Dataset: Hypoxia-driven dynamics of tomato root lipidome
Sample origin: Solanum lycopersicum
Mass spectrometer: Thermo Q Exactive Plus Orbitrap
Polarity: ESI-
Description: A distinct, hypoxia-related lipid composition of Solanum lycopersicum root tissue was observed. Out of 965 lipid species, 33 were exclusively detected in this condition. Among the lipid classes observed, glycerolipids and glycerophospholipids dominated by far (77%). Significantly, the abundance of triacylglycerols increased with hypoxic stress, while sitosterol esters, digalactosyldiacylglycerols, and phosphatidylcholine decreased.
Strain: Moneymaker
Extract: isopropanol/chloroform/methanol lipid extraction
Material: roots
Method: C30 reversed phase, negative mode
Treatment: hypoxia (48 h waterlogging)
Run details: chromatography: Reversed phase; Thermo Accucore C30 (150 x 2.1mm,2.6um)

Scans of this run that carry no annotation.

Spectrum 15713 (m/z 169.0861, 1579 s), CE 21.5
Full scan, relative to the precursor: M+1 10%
52.910, 57; 70.072, 64; 71.049, 77; 81.033, 64; 97.064, 125; 101.063, 69; 125.060, 141; 125.096, 999; 134.864, 81; 164.092, 63; 169.086, 527

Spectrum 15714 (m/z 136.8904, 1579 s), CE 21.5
50.994, 26; 71.085, 60; 71.090, 57; 71.093, 63; 89.033, 26; 93.033, 373; 93.044, 51; 108.021, 35; 120.930, 25; 136.891, 999

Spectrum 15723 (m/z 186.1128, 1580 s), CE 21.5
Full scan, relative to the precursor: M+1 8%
68.944, 602; 68.948, 123; 125.096, 589; 127.888, 43; 139.889, 54; 141.904, 46; 142.897, 188; 151.913, 27; 158.892, 253; 186.113, 999

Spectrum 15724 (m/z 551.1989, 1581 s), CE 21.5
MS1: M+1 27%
68.994, 84; 104.073, 18; 112.984, 999; 121.863, 15; 130.153, 12; 507.529, 15

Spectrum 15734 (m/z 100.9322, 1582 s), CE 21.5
54.043, 9; 100.932, 999

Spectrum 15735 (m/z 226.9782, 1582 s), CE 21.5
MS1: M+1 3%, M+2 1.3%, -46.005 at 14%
68.994, 88; 112.984, 999; 115.920, 11; 158.975, 25

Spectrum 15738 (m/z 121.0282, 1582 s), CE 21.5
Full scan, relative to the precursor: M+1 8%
52.967, 27; 56.899, 27; 69.036, 30; 71.030, 45; 71.034, 99; 94.028, 33; 121.028, 999

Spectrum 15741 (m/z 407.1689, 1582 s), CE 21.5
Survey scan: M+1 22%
54.048, 41; 68.994, 44; 70.943, 177; 112.984, 999; 137.820, 36; 182.125, 34; 245.298, 36; 277.072, 35; 302.371, 36; 336.762, 34

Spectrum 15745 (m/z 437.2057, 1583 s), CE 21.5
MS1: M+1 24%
52.990, 29; 68.994, 74; 99.896, 22; 102.852, 26; 112.984, 999; 219.132, 58; 401.791, 29

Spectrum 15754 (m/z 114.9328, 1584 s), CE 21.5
68.994, 536; 71.012, 24; 97.930, 92; 99.924, 519; 114.933, 999

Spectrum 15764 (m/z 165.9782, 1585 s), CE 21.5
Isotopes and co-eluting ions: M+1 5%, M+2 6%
134.005, 11; 165.978, 999

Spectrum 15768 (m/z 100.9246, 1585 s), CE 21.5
71.004, 15; 82.050, 14; 90.078, 15; 100.925, 999

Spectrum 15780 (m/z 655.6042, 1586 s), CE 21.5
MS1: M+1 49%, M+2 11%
611.614, 57; 655.604, 999

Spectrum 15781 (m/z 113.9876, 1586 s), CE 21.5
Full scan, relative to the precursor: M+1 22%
51.023, 13; 57.033, 19; 59.049, 50; 63.074, 13; 68.994, 999; 69.998, 896; 97.930, 63; 113.988, 192

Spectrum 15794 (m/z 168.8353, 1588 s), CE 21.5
51.915, 23; 54.923, 28; 71.049, 40; 71.087, 85; 71.091, 66; 71.095, 45; 97.065, 47; 110.011, 22; 125.060, 49; 125.096, 436; 150.988, 27; 168.835, 999

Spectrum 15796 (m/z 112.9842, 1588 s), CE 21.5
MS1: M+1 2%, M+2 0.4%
59.049, 16; 68.994, 999; 112.984, 93

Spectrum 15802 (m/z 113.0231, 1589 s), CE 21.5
59.049, 17; 68.994, 999

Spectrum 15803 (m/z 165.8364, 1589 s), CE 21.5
57.974, 19; 71.015, 67; 134.006, 25; 165.836, 999

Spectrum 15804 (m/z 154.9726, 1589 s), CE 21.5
58.990, 123; 60.986, 300; 68.994, 178; 101.037, 23; 110.942, 11; 110.983, 36; 111.044, 19; 111.080, 19; 112.984, 999; 154.973, 39

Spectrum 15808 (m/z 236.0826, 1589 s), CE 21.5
75.982, 54; 87.924, 79; 90.092, 54; 91.930, 287; 103.919, 451; 106.942, 53; 107.925, 72; 112.984, 80; 135.993, 74; 145.930, 113; 146.938, 74; 162.894, 64; 174.009, 201; 176.024, 797; 178.040, 999; 190.928, 88; 203.940, 84; 204.940, 89; 236.083, 209

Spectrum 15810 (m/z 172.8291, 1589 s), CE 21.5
59.012, 49; 71.084, 14; 71.089, 49; 71.093, 35; 99.924, 18; 111.080, 195; 112.984, 36; 116.938, 12; 128.881, 13; 128.939, 17; 129.055, 13; 129.091, 22; 129.878, 223; 154.947, 24; 156.894, 23; 172.830, 999

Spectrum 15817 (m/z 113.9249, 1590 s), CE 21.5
57.033, 26; 59.049, 49; 64.090, 18; 68.994, 986; 69.998, 999; 94.888, 21; 94.895, 21; 97.930, 56; 113.925, 561

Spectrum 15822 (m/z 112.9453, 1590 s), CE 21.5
59.049, 16; 68.994, 999

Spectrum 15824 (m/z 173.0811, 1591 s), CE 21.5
59.012, 72; 60.890, 26; 63.938, 29; 76.957, 33; 99.924, 86; 100.932, 51; 111.080, 408; 112.984, 83; 115.919, 33; 116.927, 84; 127.111, 50; 128.870, 60; 128.880, 70; 129.091, 56; 129.878, 999; 154.947, 31; 155.885, 42; 156.894, 35; 173.081, 822

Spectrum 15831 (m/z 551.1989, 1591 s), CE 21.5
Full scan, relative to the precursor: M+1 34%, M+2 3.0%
68.994, 92; 70.096, 34; 112.984, 999

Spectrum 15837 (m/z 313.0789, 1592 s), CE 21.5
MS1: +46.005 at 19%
72.060, 11; 74.989, 25; 75.007, 183; 84.937, 11; 91.021, 999; 93.000, 17; 163.839, 85; 227.969, 11; 255.233, 30; 297.047, 54

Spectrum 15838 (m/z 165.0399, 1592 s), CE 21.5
74.989, 24; 93.000, 29; 96.959, 28; 114.862, 20; 121.028, 158; 149.008, 999; 150.008, 45; 165.040, 676

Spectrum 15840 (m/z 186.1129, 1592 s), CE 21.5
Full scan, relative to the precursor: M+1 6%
74.055, 25; 91.021, 25; 97.914, 27; 125.096, 524; 127.888, 50; 139.888, 83; 141.904, 59; 142.095, 30; 142.897, 292; 158.892, 565; 169.086, 38; 186.113, 999

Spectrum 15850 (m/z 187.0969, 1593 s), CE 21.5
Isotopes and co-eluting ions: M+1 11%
57.974, 28; 58.082, 20; 59.012, 41; 71.061, 19; 99.924, 69; 100.932, 21; 115.038, 24; 115.919, 59; 116.927, 27; 125.096, 484; 126.100, 34; 142.897, 311; 142.943, 25; 143.071, 24; 143.898, 450; 158.892, 490; 159.893, 630; 164.035, 22; 169.086, 30; 187.097, 999

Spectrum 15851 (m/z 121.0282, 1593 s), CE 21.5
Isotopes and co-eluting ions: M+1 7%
94.028, 59; 110.945, 32; 121.028, 999

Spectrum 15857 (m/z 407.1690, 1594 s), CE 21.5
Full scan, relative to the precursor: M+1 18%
68.994, 56; 105.934, 39; 112.984, 999; 203.218, 44; 253.738, 46; 254.137, 42; 293.801, 42; 309.944, 46; 376.919, 48

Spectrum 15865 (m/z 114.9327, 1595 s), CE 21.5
68.994, 463; 71.012, 28; 97.930, 118; 99.924, 480; 114.933, 999

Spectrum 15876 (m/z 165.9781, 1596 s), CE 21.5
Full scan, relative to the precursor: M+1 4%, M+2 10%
134.005, 7; 165.978, 999

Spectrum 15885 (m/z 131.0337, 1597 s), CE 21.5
53.076, 45; 59.948, 46; 68.887, 999; 68.891, 352; 85.064, 158; 87.044, 309; 99.924, 138; 113.023, 67; 113.925, 336; 131.033, 171

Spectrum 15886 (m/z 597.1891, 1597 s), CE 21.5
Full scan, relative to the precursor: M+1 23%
70.926, 193; 70.930, 84; 100.932, 183; 112.879, 46; 112.984, 140; 115.919, 527; 158.974, 999; 176.805, 52; 241.222, 55; 328.969, 61

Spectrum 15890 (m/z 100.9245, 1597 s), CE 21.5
71.085, 44; 71.090, 70; 71.093, 42; 100.925, 999

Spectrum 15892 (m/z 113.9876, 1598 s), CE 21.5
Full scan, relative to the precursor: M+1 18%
57.033, 41; 59.049, 42; 68.994, 999; 69.998, 859; 70.085, 127; 76.882, 16; 97.930, 45; 113.988, 185

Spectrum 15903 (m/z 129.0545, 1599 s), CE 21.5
84.019, 326; 85.028, 999; 99.924, 612; 101.023, 422; 102.855, 299; 129.054, 769

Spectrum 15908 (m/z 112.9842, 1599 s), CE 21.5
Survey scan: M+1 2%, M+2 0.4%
59.049, 16; 68.994, 999; 112.984, 102

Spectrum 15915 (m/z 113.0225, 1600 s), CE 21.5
59.049, 18; 68.994, 999
